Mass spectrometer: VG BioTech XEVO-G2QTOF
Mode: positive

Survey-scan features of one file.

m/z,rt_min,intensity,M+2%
163.031,9.73,1.2e2,-
156.995,9.74,1.5e2,-
140.996,9.74,2.9e2,-
140.992,9.75,2.1e2,-
85.077,9.75,1.2e2,-
279.232,9.76,2.8e2,-
141.984,9.76,2.4e2,-
94.046,9.76,1.3e2,-
223.991,9.77,2.0e2,-
281.243,9.77,2.0e2,-
149.932,9.77,1.5e2,-
256.231,9.77,1.5e2,-
114.016,9.77,1.2e2,-
279.235,9.77,2.5e2,-
110.019,9.77,2.3e2,-
354.405,9.78,2.2e2,-
102.033,9.78,1.1e2,-
255.236,9.79,2.1e2,-
142.121,9.79,1.6e2,-
153.128,9.79,1.3e2,-
281.247,9.80,1.7e2,-
456.297,9.80,1.6e2,-
143.956,9.80,1.6e2,-
109.522,9.80,1.4e2,-
140.996,9.83,1.8e2,-
158.960,9.83,1.3e2,-
455.299,9.84,4.2e2,-
284.912,9.84,1.8e2,-
399.253,9.84,1.5e2,-
223.984,9.84,1.5e2,-
186.984,9.84,3.8e2,-
141.981,9.84,2.8e2,-
163.042,9.84,2.1e2,-
148.059,9.84,1.5e2,-
281.254,9.84,1.3e2,-
142.988,9.86,1.7e2,-
110.018,9.87,2.1e2,-
182.959,9.87,1.4e2,-
158.001,9.87,1.3e2,-
174.956,9.87,1.2e2,-
